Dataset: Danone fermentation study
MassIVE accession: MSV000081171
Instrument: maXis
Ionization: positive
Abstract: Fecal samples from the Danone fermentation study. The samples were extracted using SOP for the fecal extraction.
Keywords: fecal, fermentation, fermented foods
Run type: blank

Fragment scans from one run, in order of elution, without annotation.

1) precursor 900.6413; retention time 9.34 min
MZ=87.043 | i=14
MZ=117.089 | i=19
MZ=175.135 | i=26
MZ=233.181 | i=21
MZ=331.216 | i=15
MZ=389.240 | i=17
MZ=898.303 | i=19
MZ=898.643 | i=21
MZ=899.133 | i=21
MZ=900.652 | i=100

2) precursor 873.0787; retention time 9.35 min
MZ=87.044 | i=11
MZ=117.091 | i=6
MZ=214.129 | i=3
MZ=849.580 | i=9
MZ=850.086 | i=7
MZ=850.577 | i=4
MZ=870.101 | i=35
MZ=870.596 | i=28
MZ=871.105 | i=19
MZ=873.080 | i=100

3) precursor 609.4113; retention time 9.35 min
MZ=163.080 | i=5
MZ=175.131 | i=10
MZ=186.120 | i=4
MZ=215.143 | i=6
MZ=267.178 | i=8
MZ=429.282 | i=5
MZ=447.284 | i=4
MZ=605.452 | i=4
MZ=606.364 | i=5
MZ=609.414 | i=100

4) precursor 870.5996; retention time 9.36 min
MZ=87.043 | i=47
MZ=117.091 | i=16
MZ=207.123 | i=16
MZ=337.103 | i=14
MZ=849.581 | i=21
MZ=850.070 | i=20
MZ=850.565 | i=13
MZ=867.621 | i=25
MZ=868.130 | i=14
MZ=870.601 | i=100

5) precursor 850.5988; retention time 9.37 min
MZ=87.043 | i=52
MZ=117.091 | i=37
MZ=175.130 | i=11
MZ=203.121 | i=15
MZ=245.935 | i=12
MZ=261.165 | i=11
MZ=402.273 | i=9
MZ=675.980 | i=11
MZ=808.003 | i=100
MZ=809.004 | i=17

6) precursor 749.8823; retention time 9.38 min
MZ=87.043 | i=40
MZ=115.075 | i=48
MZ=117.091 | i=100
MZ=157.126 | i=28
MZ=175.134 | i=79
MZ=233.176 | i=57
MZ=244.164 | i=28
MZ=429.277 | i=30
MZ=447.295 | i=35
MZ=747.491 | i=42

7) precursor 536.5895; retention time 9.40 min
MZ=177.171 | i=4
MZ=281.261 | i=7
MZ=281.296 | i=23
MZ=282.240 | i=8
MZ=282.281 | i=100
MZ=283.283 | i=28
MZ=299.305 | i=26
MZ=300.298 | i=4
MZ=307.110 | i=5
MZ=459.012 | i=4

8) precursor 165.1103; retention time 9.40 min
MZ=84.066 | i=10
MZ=124.088 | i=76
MZ=125.074 | i=18
MZ=125.088 | i=17
MZ=135.057 | i=14
MZ=148.086 | i=12
MZ=149.082 | i=16
MZ=165.113 | i=100

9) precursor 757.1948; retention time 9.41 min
MZ=99.080 | i=51
MZ=117.090 | i=100
MZ=175.132 | i=79
MZ=233.175 | i=63
MZ=247.831 | i=100
MZ=389.252 | i=54
MZ=409.273 | i=68
MZ=467.314 | i=55
MZ=496.326 | i=49
MZ=612.411 | i=63

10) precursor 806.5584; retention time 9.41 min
MZ=117.093 | i=27
MZ=145.088 | i=21
MZ=186.134 | i=12
MZ=233.177 | i=13
MZ=583.389 | i=12
MZ=802.187 | i=11
MZ=804.075 | i=23
MZ=804.564 | i=15
MZ=805.024 | i=14
MZ=806.549 | i=100

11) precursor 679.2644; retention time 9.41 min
MZ=337.103 | i=59
MZ=338.105 | i=9
MZ=365.135 | i=100
MZ=366.140 | i=39
MZ=631.401 | i=3
MZ=675.462 | i=4
MZ=675.955 | i=8
MZ=676.887 | i=3
MZ=677.405 | i=27
MZ=677.492 | i=4

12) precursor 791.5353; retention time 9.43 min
MZ=81.033 | i=8
MZ=99.080 | i=9
MZ=157.120 | i=13
MZ=190.901 | i=13
MZ=206.134 | i=7
MZ=768.530 | i=12
MZ=788.555 | i=8
MZ=789.066 | i=11
MZ=789.566 | i=21
MZ=791.534 | i=100
